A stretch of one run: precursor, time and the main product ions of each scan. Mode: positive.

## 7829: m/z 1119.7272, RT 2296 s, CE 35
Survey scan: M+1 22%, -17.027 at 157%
strong (>30%): 967.6118 972.0026 996.7942 1013.1809 1024.6544 1027.0950 1049.8171 1053.8359 1079.5577 1085.8770 1088.1683 1092.6246 1095.2200 1097.1978 1099.7386 1103.7969
medium (5-30%): 378.3519 485.5206 591.4443 723.5378 757.5670 936.2190 956.3286 961.8932 971.3851 1056.9214 1075.2046 1101.6409

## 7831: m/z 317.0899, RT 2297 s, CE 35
strong (>30%): 260.9813 274.0089 280.2275 298.1929 299.1075
medium (5-30%): 106.0365 113.1212 131.0901 134.0157 221.0633 226.7819 236.1744 241.2375 243.0923 253.1172 254.1585 255.2113 262.1401 265.1008 271.1103 274.8742 275.9225 291.0618 301.2775 302.0699 310.9206
weak (<5%): 285.0797 315.1337

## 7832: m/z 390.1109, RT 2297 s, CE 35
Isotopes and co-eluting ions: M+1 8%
strong (>30%): 307.9680 371.2436 372.3279 375.0396
medium (5-30%): 170.0684 193.1167 221.7820 250.0717 278.1570 290.0883 306.8622 314.1672 318.3167 321.9041 327.1851 333.3337 343.3784 344.4236 345.9616 348.2664 349.0246 352.9373 357.1901 361.0695 361.9567 366.9715 376.1727 380.8989

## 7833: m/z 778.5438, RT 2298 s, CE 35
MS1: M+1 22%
strong (>30%): 370.7127 413.0823 500.3121 505.2266 518.2396 616.8057 631.0576 633.3101 684.9785 688.0164 703.5565 718.4854 732.1347 742.5850 749.7436 750.3907 760.6140
medium (5-30%): 267.2887 422.1415 453.9940 482.1030 556.1413 625.6198 628.7401 629.8275 724.3589 735.0986 740.2480

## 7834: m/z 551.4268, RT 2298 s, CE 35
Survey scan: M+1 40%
strong (>30%): 324.2629 429.1972 533.2718
medium (5-30%): 173.1895 175.1737 197.2289 209.2141 249.2735 259.2227 263.1741 265.2984 283.1129 331.3126 333.2979 345.2319 347.3461 359.1572 361.1974 373.3382 395.3529 411.1154 451.2790 457.4144 467.3194 477.2701 495.4973 518.8478 536.3959

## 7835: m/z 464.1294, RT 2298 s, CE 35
strong (>30%): 195.0963 209.1158 347.0205 382.6552 421.9087 423.2625 445.3688 446.1581 448.9561 455.2342 455.9973
medium (5-30%): 193.1301 292.0909 334.1043 348.1029 348.8605 356.1074 381.7841 399.0968 402.1192 408.9578 410.5003 417.4393 434.3757 440.3887 441.1060 447.8869 451.7351

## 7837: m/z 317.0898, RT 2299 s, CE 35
strong (>30%): 261.0381 270.9907 273.2069 280.2570 299.2298 302.0544
medium (5-30%): 131.1304 150.9994 181.1265 188.1883 209.0660 223.2222 226.7969 242.8762 250.2673 251.1225 259.0194 261.9705 270.0754 274.1325 281.3448 286.7462 289.2274 290.9753 294.1987 295.2298 308.2083 309.3637

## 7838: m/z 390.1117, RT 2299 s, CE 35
strong (>30%): 308.0517 359.0852 362.6876 372.3375
medium (5-30%): 137.1529 164.0266 165.0028 207.1859 227.2310 252.1573 322.3068 332.1581 333.1382 334.1782 335.6535 343.2998 343.9933 344.8872 346.0089 348.2270 349.2692 370.7806 371.4326 374.3607 375.1350 376.1187 380.8180 381.7071

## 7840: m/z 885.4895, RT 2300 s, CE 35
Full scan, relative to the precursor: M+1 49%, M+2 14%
strong (>30%): 501.0671 605.2174 648.0541 663.0510 663.9205 690.5193 737.6428 739.0089 855.8992 862.1450 866.9360 870.9499
medium (5-30%): 333.0584 408.9305 519.2850 559.3283 571.7149 588.9394 608.8047 618.9360 647.3905 678.5281 710.8513 715.2476 800.5929 836.3288 870.0999 871.5571

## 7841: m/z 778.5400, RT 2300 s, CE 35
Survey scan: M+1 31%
strong (>30%): 500.4806 595.6389 732.0064 760.4243
medium (5-30%): 297.0124 325.8730 412.8310 422.0447 428.7875 437.3517 453.1482 467.0308 532.2196 556.8162 628.8882 632.4293 633.1290 656.1050 661.3836 688.1063 689.0485 703.4233 720.2101 723.7643 734.0812 742.4926 757.3398 761.5803

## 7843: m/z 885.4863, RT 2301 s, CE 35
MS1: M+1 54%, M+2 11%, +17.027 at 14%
strong (>30%): 455.2613 572.9999 662.0400 670.9052 736.9095 865.6870 867.0577
medium (5-30%): 394.2466 511.7529 515.1819 520.8929 575.1773 590.2493 590.8816 647.8104 648.9438 662.9781 664.0577 703.7540 738.9705 740.4600 771.5192 782.3723 810.7767 834.5481 838.9697 869.1723 871.1329

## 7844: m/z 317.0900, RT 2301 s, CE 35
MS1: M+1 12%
strong (>30%): 260.9750 280.2823 298.2742
medium (5-30%): 109.0963 113.1029 123.1210 173.1039 184.9002 203.1494 205.1701 213.2611 214.1950 217.2224 226.8831 245.1839 253.2955 262.0220 275.9611 279.0593 286.7446 289.2663 290.2171 299.2576 307.6678
weak (<5%): 99.1066 131.0371 246.1347 293.8242

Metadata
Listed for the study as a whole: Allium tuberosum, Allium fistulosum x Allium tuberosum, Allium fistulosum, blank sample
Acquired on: LTQ-FT (Thermo Fisher Scientific)
Run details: tissue: leaf; cultivar: Nissatonegi; organism: Allium fistulosum
Study: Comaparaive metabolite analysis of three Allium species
